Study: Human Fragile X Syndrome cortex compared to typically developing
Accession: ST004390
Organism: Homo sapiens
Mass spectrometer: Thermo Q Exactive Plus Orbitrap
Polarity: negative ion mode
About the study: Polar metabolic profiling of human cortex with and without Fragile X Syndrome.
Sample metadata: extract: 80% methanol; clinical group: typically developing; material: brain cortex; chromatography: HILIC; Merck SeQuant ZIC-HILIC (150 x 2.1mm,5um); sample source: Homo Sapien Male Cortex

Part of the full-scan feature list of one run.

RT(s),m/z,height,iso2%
7,89.023,1.5e6,-
7,107.035,5.7e5,-
21,107.035,6.6e5,-
24,107.035,6.7e5,-
24,83.024,6.5e5,-
24,132.056,4.4e5,-
27,89.023,1.5e6,-
27,94.979,1.3e6,-
28,76.969,5.0e5,-
31,107.035,7.2e5,-
31,132.056,4.6e5,-
36,107.035,5.3e5,-
39,76.969,5.0e5,-
39,107.035,4.3e5,-
43,89.023,1.4e6,-
47,106.040,3.8e6,1
47,107.035,1.3e6,-
47,83.024,9.5e5,-
47,132.056,7.9e5,-
47,109.039,7.0e5,-
47,145.051,5.9e5,4
47,91.029,4.6e5,-
55,132.056,6.9e5,-
58,94.979,1.3e6,-
63,102.055,5.5e5,-
78,106.040,1.3e6,-
78,107.035,4.8e5,-
84,76.969,4.2e5,-
85,904.619,2.4e6,-
85,473.283,2.2e6,5
85,806.547,1.9e6,16
85,885.551,1.3e6,26
85,835.535,1.1e6,25
85,380.761,6.8e5,-
85,834.530,6.7e5,-
87,788.546,9.6e6,13
87,888.626,6.5e6,29
87,393.769,6.4e6,-
87,786.530,1.7e6,-
87,902.641,1.3e6,-
87,392.761,1.1e6,-
87,878.603,6.0e5,24
87,816.577,5.7e5,13
87,918.631,4.8e5,-
87,87.618,4.7e5,-
87,932.651,4.5e5,-
87,814.562,4.4e5,-
87,876.626,4.2e5,-
88,906.635,2.5e6,18
88,892.618,1.2e6,20
88,916.657,8.0e5,-
88,102.055,6.7e5,-
88,690.905,5.0e5,-
88,920.650,4.6e5,20
88,407.784,4.1e5,-
88,339.200,1.8e6,3
90,326.188,5.9e5,-
91,771.932,4.5e6,-
91,785.948,3.4e6,-
91,734.914,2.7e6,-
91,325.184,3.0e6,-
91,358.242,2.5e6,4
94,836.454,8.1e5,-
94,850.469,7.2e5,-
94,952.501,4.3e5,-
94,283.264,5.4e6,-
94,311.169,4.0e6,4
95,509.289,2.1e6,-
95,297.153,2.0e6,6
95,483.274,5.7e5,-
95,342.265,5.1e5,-
96,531.273,7.0e5,-
97,265.148,5.0e6,4
97,255.233,1.3e7,-
100,524.300,1.6e6,-
100,568.269,5.9e5,-
101,931.496,2.0e7,-
101,917.481,9.2e6,-
101,945.511,1.1e6,-
101,103.502,1.0e6,-
101,103.557,1.0e6,-
101,251.096,9.0e5,4
101,103.613,6.3e5,-
101,620.661,5.6e5,-
101,101.944,4.6e5,-
101,240.979,4.3e5,-
101,102.000,4.2e5,-
101,599.321,1.3e7,6
101,248.080,4.3e6,-
101,597.305,3.5e6,-
101,619.289,2.2e6,-
101,525.303,4.2e5,-
103,522.284,2.6e6,-
103,199.170,2.5e6,-
103,106.040,2.2e6,-
103,241.072,1.3e6,-
103,107.035,7.9e5,-
103,109.039,4.7e5,-
103,132.056,4.2e5,-
104,621.303,4.5e5,-
104,571.289,3.8e6,6
105,185.154,6.5e5,-
106,269.139,6.0e5,-
107,211.133,1.0e6,-
108,171.138,1.5e6,-
108,253.145,1.5e6,-
108,209.154,1.4e6,-
108,409.236,5.1e5,-
110,157.122,2.4e7,-
110,731.697,1.9e6,-
110,722.353,5.2e5,-
111,249.113,4.9e5,-
112,556.326,8.4e5,-
114,329.233,5.4e5,-
114,155.070,4.3e5,-
116,143.107,2.8e6,-
117,163.076,7.2e6,-
117,242.176,1.7e6,-
120,129.091,1.3e6,-
121,717.694,2.8e7,-
121,708.350,7.9e6,-
121,727.037,2.5e6,-
121,187.006,2.2e6,4
121,79.745,1.5e6,-
121,254.698,6.9e5,-
121,171.102,6.8e5,-
121,79.857,5.9e5,-
121,159.084,5.4e5,-
121,199.769,5.1e5,-
121,177.055,5.1e5,-
121,78.744,5.0e5,-
121,717.356,4.4e5,-
121,79.744,4.4e5,-
121,78.707,4.0e5,-
121,713.022,4.0e5,-
122,610.792,1.6e6,-
122,237.124,1.0e6,-
122,621.545,9.6e5,-
122,285.126,9.2e5,-
122,621.294,8.6e5,-
122,604.035,5.4e5,-
122,614.537,4.4e5,-
122,471.245,4.0e5,-
123,202.108,3.6e6,-
123,611.043,1.9e6,-
123,115.075,1.8e6,-
123,173.117,1.2e6,-
123,165.055,9.6e5,-
123,207.012,7.1e5,-
123,383.192,7.0e5,-
123,603.784,5.3e5,-
123,427.219,4.7e5,-
123,814.726,4.3e5,-
123,236.093,2.5e6,-
123,339.166,4.7e5,6
129,166.053,8.3e5,-
134,89.023,1.6e6,-
136,106.040,1.1e6,-
136,166.053,8.0e5,-
137,220.064,4.0e5,-
140,199.006,6.3e5,-
146,106.040,1.4e6,-
147,76.969,4.0e5,-
149,150.055,7.2e6,-
155,106.040,2.6e6,-
155,107.035,7.2e5,-
155,109.039,5.0e5,-
156,76.969,4.1e5,-
160,106.040,1.6e6,-
163,102.055,6.4e5,-
178,106.040,2.3e6,-
178,83.024,5.1e5,-
178,132.056,4.7e5,-
184,107.035,7.1e5,-
185,190.054,3.2e6,-
185,121.040,1.8e6,-
185,121.028,5.6e5,-
186,188.035,4.0e5,-
192,107.035,6.0e5,-
194,117.054,9.2e5,-
199,107.035,9.7e5,-
199,166.053,8.0e5,-
205,230.013,3.6e6,4
205,94.979,1.0e6,-
205,166.053,7.9e5,-
207,132.056,6.7e5,-
207,145.051,4.9e5,-
210,166.053,8.0e5,-
218,102.055,6.2e5,-
220,132.056,6.1e5,-
221,111.019,6.6e5,-
227,106.040,3.6e6,2
227,107.035,1.2e6,-
227,132.056,7.2e5,-
227,83.024,6.8e5,-
227,109.039,6.5e5,-
227,91.029,4.2e5,-
231,133.991,1.9e6,-
231,177.022,4.4e5,-
236,102.055,6.4e5,-
